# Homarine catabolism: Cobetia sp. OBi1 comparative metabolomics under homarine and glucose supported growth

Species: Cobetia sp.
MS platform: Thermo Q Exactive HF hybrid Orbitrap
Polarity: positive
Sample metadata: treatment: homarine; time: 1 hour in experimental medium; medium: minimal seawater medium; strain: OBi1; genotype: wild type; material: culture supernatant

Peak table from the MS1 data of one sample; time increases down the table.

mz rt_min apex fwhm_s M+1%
100.087 18.89 1.8e5 8 -
95.050 18.89 8.3e4 6 -
270.989 18.89 3.5e4 69 -
320.110 18.89 2.3e4 10 -
80.050 18.91 1.6e5 31 10
318.988 18.91 2.3e4 18 -
165.031 18.91 2.1e4 27 -
115.558 18.91 2.1e4 12 -
94.546 18.94 8.0e4 20 -
237.981 18.94 3.0e4 393 -
337.940 18.94 2.4e4 57 -
95.050 18.95 7.6e4 7 -
219.971 18.95 2.0e4 45 -
165.064 18.97 6.1e4 7 -
101.060 19.00 2.0e4 6 -
188.128 19.03 2.1e4 13 -
164.971 19.05 6.2e4 223 -
241.155 19.05 2.0e4 27 -
167.107 19.05 2.0e4 20 -
536.166 19.06 2.1e4 13 -
84.064 19.08 1.3e5 90 -
95.050 19.08 8.7e4 6 -
249.981 19.08 2.0e4 32 -
360.145 19.09 2.1e4 13 -
179.054 19.11 3.9e4 34 -
346.951 19.11 2.1e4 27 -
67.042 19.11 2.0e4 25 -
154.948 19.14 2.1e4 36 -
94.546 19.17 9.7e4 10 -
120.056 19.17 2.4e4 18 -
203.956 19.19 2.2e4 21 -
95.050 19.20 7.3e4 9 -
165.064 19.20 6.3e4 16 -
105.043 19.23 5.5e4 302 -
498.951 19.23 2.1e4 39 -
100.088 19.25 1.9e5 22 -
292.971 19.25 2.2e4 21 -
115.965 19.26 2.4e4 191 -
164.137 19.26 2.1e4 45 -
186.186 19.26 2.0e4 15 -
162.929 19.28 2.3e4 19 -
439.995 19.29 2.3e4 72 -
198.055 19.31 2.3e4 28 -
136.087 19.31 2.2e4 38 -
257.968 19.31 2.1e4 7 -
101.072 19.33 1.1e5 13 -
95.050 19.33 8.9e4 11 -
175.119 19.33 2.0e4 23 -
319.115 19.34 2.0e4 17 -
84.058 19.36 2.6e4 66 -
137.984 19.39 6.6e4 91 -
237.001 19.39 3.6e4 219 -
100.088 19.40 1.9e5 13 -
272.970 19.40 2.0e4 49 -
227.872 19.43 2.3e4 43 -
145.986 19.43 2.2e4 57 -
241.155 19.43 2.1e4 40 -
336.326 19.45 4.4e4 6 -
195.123 19.45 4.1e4 6 -
121.029 19.45 3.3e4 5 -
139.050 19.45 2.4e4 13 -
129.103 19.46 2.1e4 18 -
129.066 19.46 2.0e4 22 -
80.050 19.48 1.7e5 19 -
311.967 19.50 2.1e4 49 -
84.045 19.50 2.0e4 20 -
137.071 19.50 2.0e4 26 -
438.998 19.51 2.8e4 92 -
247.961 19.51 2.1e4 84 -
94.546 19.53 7.4e4 21 -
165.064 19.53 5.6e4 8 -
72.045 19.53 2.7e4 19 -
184.170 19.53 2.1e4 7 -
394.353 19.54 1.8e5 5 -
151.097 19.54 6.5e4 5 -
98.985 19.54 2.1e4 40 -
279.160 19.56 4.9e4 6 -
294.124 19.56 2.7e4 105 -
288.254 19.56 2.5e4 6 -
95.050 19.57 9.1e4 4 -
120.056 19.60 2.9e4 24 -
170.118 19.60 2.2e4 47 -
95.050 19.62 1.1e5 12 -
94.546 19.62 8.3e4 16 -
317.954 19.62 2.5e4 63 -
80.050 19.63 1.8e5 19 -
337.940 19.63 2.4e4 69 -
438.999 19.63 2.3e4 123 -
219.048 19.63 2.2e4 32 -
85.052 19.65 2.4e4 9 -
354.099 19.65 2.1e4 11 -
437.926 19.65 2.1e4 42 -
121.029 19.67 4.2e4 7 -
91.042 19.68 2.0e4 23 -
203.956 19.70 2.2e4 21 -
86.097 19.71 2.1e4 19 -
199.054 19.71 2.0e4 23 -
227.869 19.73 2.1e4 9 -
149.082 19.73 2.1e4 19 -
129.103 19.73 2.1e4 26 -
255.963 19.73 2.0e4 54 -
143.082 19.74 2.3e4 26 -
301.068 19.74 2.1e4 23 -
212.939 19.76 2.0e4 6 -
100.113 19.77 1.4e5 47 -
122.547 19.79 5.8e4 9 -
420.332 19.79 2.9e4 44 -
319.115 19.79 2.4e4 63 -
161.999 19.80 2.8e4 23 -
345.916 19.80 2.3e4 16 -
93.041 19.80 2.0e4 30 -
215.974 19.82 2.5e4 269 -
94.546 19.84 8.3e4 12 -
261.019 19.84 2.5e4 72 -
184.170 19.84 2.1e4 42 -
159.062 19.85 2.1e4 23 -
169.123 19.85 2.0e4 16 -
95.050 19.87 1.0e5 8 -
242.020 19.88 2.1e4 33 -
245.969 19.88 2.0e4 7 -
294.124 19.90 2.6e4 40 -
151.087 19.90 2.0e4 40 -
74.061 19.91 1.6e5 261 -
260.022 19.91 2.0e4 32 -
139.087 19.93 2.4e4 33 -
171.092 19.93 2.3e4 15 -
80.050 19.94 1.7e5 12 -
254.999 19.94 2.2e4 27 -
336.326 19.96 2.7e4 26 -
492.324 19.96 2.0e4 8 -
230.065 19.96 2.0e4 32 -
75.101 19.97 1.6e5 413 -
415.212 19.97 2.2e4 31 -
95.050 19.99 9.3e4 6 -
122.060 19.99 2.2e4 11 -
211.170 19.99 2.2e4 42 -
122.970 19.99 2.0e4 29 -
212.212 19.99 2.0e4 120 -
299.259 20.01 2.5e4 5 -
405.301 20.02 1.9e5 5 -
394.353 20.02 1.1e5 5 -
433.332 20.02 9.2e4 6 -
336.311 20.02 3.7e4 6 -
195.123 20.02 2.7e4 19 -
136.087 20.02 2.2e4 48 -
498.951 20.02 2.2e4 15 -
346.951 20.02 2.1e4 29 -
222.953 20.02 2.1e4 45 -
198.055 20.10 2.0e4 18 -
244.024 20.11 2.1e4 13 -
94.546 20.13 7.2e4 16 -
100.088 20.14 2.1e5 16 -
439.995 20.14 2.9e4 19 -
140.972 20.14 2.3e4 25 -
311.967 20.14 2.0e4 19 -
255.963 20.19 2.3e4 44 -
139.059 20.21 1.0e5 4 -
128.107 20.21 2.2e4 36 -
165.064 20.22 4.1e4 7 -
220.991 20.22 2.2e4 52 -
120.056 20.24 2.6e4 24 -
198.055 20.24 2.3e4 65 -
98.072 20.25 1.2e5 182 -
95.050 20.25 1.1e5 16 -
74.061 20.27 1.7e5 29 -
94.546 20.27 8.0e4 26 -
119.061 20.27 2.1e4 20 -
80.050 20.28 1.9e5 24 9
382.131 20.28 2.5e4 8 -
178.123 20.28 2.0e4 50 -
230.065 20.30 2.4e4 20 -
126.055 20.30 2.2e4 76 -
303.960 20.31 2.6e4 44 -
203.956 20.31 2.6e4 81 -
437.997 20.33 4.5e4 186 -
523.896 20.33 2.4e4 6 -
131.163 20.33 2.1e4 29 -
95.050 20.36 1.2e5 8 -
272.143 20.36 2.1e4 25 -
73.066 20.38 2.6e4 62 -
169.123 20.38 2.1e4 22 -
101.080 20.38 2.0e4 15 -
86.097 20.38 2.0e4 34 -
151.087 20.41 2.1e4 24 -
219.971 20.41 2.0e4 58 -
307.957 20.42 2.2e4 36 -
227.872 20.44 2.4e4 61 -
139.050 20.44 2.4e4 20 -
125.082 20.45 6.7e4 290 -
247.961 20.47 2.6e4 65 -
156.983 20.47 2.1e4 34 -
353.936 20.47 2.1e4 10 -
129.103 20.47 2.1e4 25 -
155.107 20.47 2.0e4 16 -
139.076 20.48 2.1e4 16 -
270.989 20.51 2.4e4 16 -
219.971 20.55 2.3e4 4 -
240.986 20.55 2.2e4 47 -
159.031 20.55 2.1e4 22 -
94.546 20.58 7.0e4 20 -
95.050 20.61 1.1e5 7 -
453.975 20.61 2.2e4 31 -
244.024 20.61 2.2e4 13 -
222.025 20.62 3.4e4 19 -
346.950 20.62 2.5e4 37 -
193.159 20.62 2.3e4 68 -
160.013 20.62 2.0e4 11 -
542.941 20.64 2.7e4 102 -
140.972 20.64 2.4e4 60 -
128.082 20.64 2.1e4 38 -
245.969 20.64 2.1e4 62 -
209.154 20.64 2.1e4 11 -
294.124 20.64 2.0e4 25 -
134.072 20.64 2.0e4 27 -
492.325 20.64 2.0e4 7 -
224.988 20.65 2.0e4 11 -
138.028 20.68 3.6e4 70 -
143.055 20.70 2.5e4 127 -
115.095 20.72 2.5e4 154 -
148.087 20.72 2.3e4 8 -
170.118 20.73 2.5e4 119 -
238.951 20.73 2.1e4 31 -
184.170 20.76 2.1e4 22 -
101.072 20.78 2.1e5 93 -
311.967 20.78 2.6e4 73 -
164.137 20.78 2.6e4 93 -
128.107 20.78 2.1e4 43 -
272.970 20.78 2.0e4 41 -
524.897 20.79 2.4e4 6 -
227.872 20.81 2.3e4 25 -
319.115 20.81 2.1e4 23 -
94.546 20.82 8.2e4 26 -
120.056 20.82 2.8e4 22 -
137.071 20.82 2.2e4 107 -
74.061 20.84 1.7e5 20 -
139.087 20.84 3.1e4 30 -
135.077 20.84 2.3e4 20 -
129.103 20.84 2.1e4 18 -
254.966 20.84 2.1e4 13 -
337.941 20.85 2.3e4 8 -
496.918 20.87 2.5e4 33 -
71.061 20.88 1.5e5 106 -
188.128 20.90 2.2e4 53 -
107.086 20.90 2.1e4 23 -
155.067 20.92 2.0e4 11 -
101.071 20.93 1.9e5 7 -
100.113 20.93 1.5e5 92 -
415.212 20.93 2.9e4 68 -
255.962 20.93 2.1e4 18 -
228.105 20.93 2.0e4 6 -
353.936 20.95 2.5e4 14 -
195.123 20.95 2.4e4 35 -
145.097 20.95 2.3e4 127 -
227.869 20.95 2.2e4 18 -
95.050 20.96 1.3e5 11 -
124.076 20.96 2.1e4 64 -
98.985 20.98 2.7e4 35 -
272.143 20.98 2.4e4 19 -
242.020 20.98 2.3e4 48 -
432.239 20.99 3.0e4 56 -
216.095 21.01 3.2e4 41 -
536.166 21.01 2.3e4 33 -
80.050 21.02 2.0e5 54 9
126.055 21.02 2.5e4 41 -
160.013 21.02 2.2e4 17 -
131.082 21.02 2.1e4 22 -
387.983 21.04 4.8e4 18 -
498.951 21.04 2.4e4 56 -
254.999 21.04 2.0e4 63 -
219.971 21.05 2.7e4 31 -
188.128 21.05 2.6e4 6 -
101.060 21.05 2.4e4 21 -
100.051 21.05 2.2e4 80 -
368.098 21.05 2.2e4 12 -
175.981 21.07 2.1e4 6 -
94.547 21.08 6.0e4 19 -
101.072 21.12 2.1e5 44 -
139.050 21.12 2.3e4 34 -
289.959 21.15 2.0e4 13 -
439.995 21.18 2.2e4 43 -
73.066 21.18 2.2e4 37 -
94.546 21.19 7.2e4 13 -
119.082 21.19 2.4e4 18 -
244.024 21.19 2.2e4 12 -
108.056 21.19 2.0e4 36 -
181.939 21.25 4.0e4 18 -
216.095 21.25 3.3e4 20 -
151.087 21.25 2.5e4 21 -
134.072 21.25 2.2e4 38 -
360.145 21.25 2.1e4 7 -
302.926 21.25 2.1e4 15 -
144.102 21.27 2.5e4 77 -
533.326 21.29 5.2e4 6 -
95.050 21.30 1.4e5 14 -
178.123 21.30 2.6e4 60 -
120.056 21.30 2.5e4 33 -
165.091 21.30 2.1e4 11 -
171.092 21.32 2.4e4 34 -
155.107 21.32 2.1e4 15 -
336.327 21.33 3.7e4 5 -
141.984 21.33 2.3e4 19 -
260.022 21.35 2.5e4 109 -
94.546 21.36 7.8e4 14 -
244.024 21.36 2.5e4 31 -
222.966 21.36 2.4e4 39 -
175.054 21.36 2.3e4 21 -
139.087 21.36 2.0e4 36 -
100.113 21.38 1.4e5 12 -
139.076 21.39 2.4e4 50 -
156.983 21.39 2.3e4 9 -
222.953 21.39 2.3e4 83 -
80.050 21.41 2.0e5 14 -
89.108 21.41 2.4e4 204 -
225.985 21.44 2.1e4 19 -
195.123 21.46 2.3e4 32 -
307.957 21.46 2.0e4 18 -
136.076 21.47 2.5e4 38 -
119.061 21.47 2.2e4 64 -
95.050 21.50 1.5e5 6 -
171.092 21.50 3.1e4 6 -
289.010 21.52 2.0e4 25 -
542.941 21.55 2.3e4 48 -
84.058 21.55 2.0e4 54 -
290.975 21.56 2.4e4 22 -
165.031 21.56 2.1e4 14 -
144.102 21.58 2.7e4 11 -
71.061 21.59 1.4e5 11 -
498.951 21.62 2.3e4 28 -
179.054 21.64 2.7e4 20 -
80.050 21.66 1.9e5 9 -
242.020 21.66 2.1e4 15 -
128.082 21.67 2.7e4 28 -
261.018 21.67 2.3e4 68 -
392.288 21.69 1.2e5 8 -
94.546 21.69 7.9e4 16 -
405.301 21.69 5.1e4 10 -
419.316 21.69 5.0e4 6 -
299.258 21.69 2.4e4 8 -
166.050 21.69 2.3e4 65 -
220.991 21.69 2.2e4 15 -
85.040 21.70 2.2e4 69 -
105.075 21.70 2.2e4 63 -
60.065 21.72 2.0e5 7 -
222.953 21.72 2.7e4 23 -
128.107 21.72 2.1e4 24 -
198.055 21.73 2.3e4 11 -
154.087 21.75 2.1e4 15 -
525.895 21.76 2.2e4 6 -
307.957 21.76 2.1e4 15 -
174.001 21.76 2.1e4 21 -
136.076 21.79 2.2e4 7 -
167.107 21.81 2.7e4 159 -
80.050 21.83 1.9e5 7 -
90.056 21.83 2.2e4 13 -
203.956 21.83 2.1e4 34 -
289.010 21.83 2.1e4 15 -
161.999 21.83 2.0e4 4 -
94.546 21.86 6.9e4 9 -
346.950 21.87 2.1e4 7 -
95.050 21.89 1.6e5 21 -
179.991 21.89 2.1e4 14 -
